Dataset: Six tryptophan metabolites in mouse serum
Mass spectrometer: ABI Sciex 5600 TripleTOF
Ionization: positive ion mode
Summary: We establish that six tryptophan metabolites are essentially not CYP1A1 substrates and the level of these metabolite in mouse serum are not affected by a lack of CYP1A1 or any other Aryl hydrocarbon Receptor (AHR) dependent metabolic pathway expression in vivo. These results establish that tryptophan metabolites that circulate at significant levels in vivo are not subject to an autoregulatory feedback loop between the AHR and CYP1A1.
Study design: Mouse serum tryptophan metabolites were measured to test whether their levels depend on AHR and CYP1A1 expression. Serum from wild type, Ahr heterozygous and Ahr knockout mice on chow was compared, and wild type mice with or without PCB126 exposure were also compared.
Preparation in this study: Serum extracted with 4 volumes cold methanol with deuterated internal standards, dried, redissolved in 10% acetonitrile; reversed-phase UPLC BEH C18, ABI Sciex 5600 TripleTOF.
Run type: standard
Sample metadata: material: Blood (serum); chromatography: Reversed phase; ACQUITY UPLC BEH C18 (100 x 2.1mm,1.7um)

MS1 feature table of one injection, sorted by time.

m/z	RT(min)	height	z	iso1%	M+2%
757.559	12.79	1.4e3	-	-	-
401.217	12.83	5.7e3	-	-	-
241.141	12.87	2.7e3	-	-	-
838.509	12.91	2.5e3	-	-	-
840.512	12.91	1.9e3	1	69	-
420.752	12.91	1.3e3	-	-	-
350.256	12.95	3.7e3	-	-	-
793.566	12.95	1.7e3	-	-	-
390.773	12.99	3.5e3	-	-	-
866.530	12.99	1.5e3	-	-	-
542.325	12.99	1.4e3	-	-	-
526.292	13.03	1.0e4	1	35	-
520.339	13.03	7.7e3	-	-	-
568.339	13.03	3.7e3	1	45	-
774.546	13.03	1.5e3	-	-	-
780.551	13.07	7.7e4	1	51	-
497.345	13.07	1.7e3	-	-	-
415.211	13.11	7.1e4	1	29	-
437.193	13.11	4.2e4	1	26	-
770.563	13.11	2.9e3	-	-	-
815.546	13.11	2.0e3	-	-	-
503.292	13.11	1.7e3	-	-	-
399.264	13.15	5.3e3	-	-	-
544.338	13.15	3.5e3	-	-	-
787.529	13.15	3.3e3	-	-	-
167.069	13.15	1.8e3	-	-	-
802.545	13.15	1.4e3	-	-	-
795.069	13.15	1.4e3	-	-	-
297.243	13.15	1.4e3	-	-	-
759.573	13.19	7.3e5	-	-	-
355.070	13.19	5.1e3	-	-	-
756.151	13.19	3.6e3	-	-	-
195.102	13.19	2.7e3	-	-	-
521.343	13.19	2.6e3	-	-	-
383.368	13.19	1.6e3	-	-	-
790.051	13.19	1.5e3	-	-	-
480.336	13.19	1.4e3	-	-	-
408.748	13.23	3.3e3	-	-	-
796.529	13.23	3.0e3	-	-	-
764.521	13.23	2.8e3	1	66	-
880.480	13.23	2.3e3	-	-	-
478.293	13.23	2.3e3	-	-	-
824.560	13.23	1.8e3	-	-	-
873.544	13.23	1.6e3	-	-	-
839.514	13.23	1.4e3	-	-	-
814.549	13.23	1.4e3	-	-	-
476.312	13.23	1.4e3	-	-	-
829.558	13.23	1.3e3	-	-	-
792.560	13.27	4.7e3	1	75	-
781.053	13.27	3.6e3	-	-	-
391.277	13.27	2.9e3	-	-	-
757.144	13.27	2.0e3	-	-	-
806.062	13.27	1.7e3	-	-	-
795.614	13.27	1.6e3	-	-	-
795.568	13.27	1.5e3	-	-	-
841.550	13.27	1.5e3	-	-	-
826.536	13.27	1.5e3	-	-	-
83.997	13.27	1.4e3	-	-	-
497.337	13.27	1.3e3	-	-	-
771.066	13.27	1.3e3	2	93	-
398.762	13.31	7.5e3	-	-	-
748.532	13.31	3.1e3	-	-	-
840.575	13.31	2.2e3	-	-	-
420.251	13.31	2.0e3	-	-	-
789.042	13.31	1.9e3	-	-	-
820.589	13.35	5.0e3	-	-	-
786.531	13.35	3.6e3	-	-	-
769.558	13.35	3.6e3	2	111	-
406.749	13.35	2.2e3	-	-	-
706.465	13.35	2.1e3	-	-	-
402.771	13.35	2.0e3	-	-	-
823.541	13.35	1.6e3	-	-	-
409.749	13.35	1.6e3	-	-	-
797.608	13.35	1.5e3	-	-	-
768.552	13.35	1.5e3	-	-	-
383.364	13.35	1.4e3	-	-	-
496.340	13.39	6.4e3	-	-	-
786.523	13.39	3.5e3	2	123	-
339.166	13.39	3.5e3	-	-	-
794.061	13.39	2.4e3	-	-	-
409.249	13.39	1.6e3	-	-	-
594.378	13.39	1.3e3	-	-	-
522.355	13.43	4.9e3	1	37	-
798.530	13.43	4.0e3	-	-	-
848.541	13.43	3.7e3	-	-	-
811.540	13.43	2.8e3	-	-	-
765.516	13.43	1.8e3	-	-	-
780.043	13.43	1.5e3	-	-	-
338.170	13.43	1.4e3	-	-	-
546.355	13.43	1.4e3	-	-	-
858.585	13.43	1.3e3	-	-	-
812.048	13.43	1.3e3	-	-	-
771.603	13.43	1.3e3	-	-	-
732.554	13.46	5.3e3	-	-	-
850.579	13.46	4.2e3	1	49	-
775.566	13.46	3.3e3	-	-	-
736.573	13.46	2.6e3	-	-	-
865.521	13.46	2.4e3	-	-	-
881.469	13.46	1.9e3	-	-	-
862.492	13.46	1.7e3	-	-	-
